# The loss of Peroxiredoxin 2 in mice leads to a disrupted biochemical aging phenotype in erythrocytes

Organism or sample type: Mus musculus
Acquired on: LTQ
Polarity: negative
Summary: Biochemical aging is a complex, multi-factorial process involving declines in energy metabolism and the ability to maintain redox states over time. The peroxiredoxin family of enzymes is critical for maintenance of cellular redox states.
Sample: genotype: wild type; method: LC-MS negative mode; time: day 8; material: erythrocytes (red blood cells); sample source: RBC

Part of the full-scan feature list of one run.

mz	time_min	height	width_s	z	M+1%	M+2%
330.5	0.09	1.4e3	3	-	-	-
287.0	0.10	9.5e2	3	-	-	-
244.9	0.17	2.4e3	3	-	-	-
328.8	0.18	1.1e3	13	-	-	-
301.1	0.20	1.1e3	5	-	-	-
120.4	0.25	3.1e3	10	-	-	-
220.2	0.25	1.1e3	7	-	-	-
270.4	0.30	1.2e3	4	-	-	-
282.4	0.31	1.6e3	3	-	-	-
300.3	0.33	1.0e3	7	-	-	-
330.2	0.33	9.8e2	5	-	-	-
120.4	0.33	4.7e3	10	-	-	-
333.1	0.34	9.6e2	6	-	-	-
300.6	0.40	9.5e2	2	-	-	-
373.0	0.46	1.2e3	6	-	-	-
260.9	0.48	1.4e3	6	-	-	-
226.2	0.50	1.3e3	7	-	-	-
295.0	0.50	1.1e3	6	-	-	-
351.3	0.50	1.1e3	21	-	-	-
342.9	0.54	1.7e3	2	-	-	-
553.0	0.54	1.0e3	2	-	-	-
363.1	0.54	1.3e3	4	-	-	-
796.5	0.55	1.7e3	2	1	20	-
823.2	0.55	1.2e3	3	1	52	-
604.8	0.56	1.2e4	2	1	10	6
369.0	0.56	5.0e3	2	-	-	-
154.1	0.56	3.0e3	6	-	-	-
678.6	0.56	1.5e3	2	-	-	-
870.4	0.56	1.2e3	2	-	-	-
474.1	0.56	1.1e3	5	-	-	-
432.8	0.56	7.2e3	2	-	-	-
309.1	0.56	3.2e3	4	-	-	-
287.1	0.56	2.2e3	4	-	-	-
400.3	0.56	1.2e3	4	-	-	-
524.9	0.57	4.2e3	3	-	-	-
120.3	0.57	3.6e3	3	-	-	-
335.0	0.57	3.3e3	2	1	32	-
376.9	0.57	1.9e3	2	-	-	-
506.8	0.57	1.6e3	2	-	-	-
716.5	0.57	1.5e3	1	-	-	-
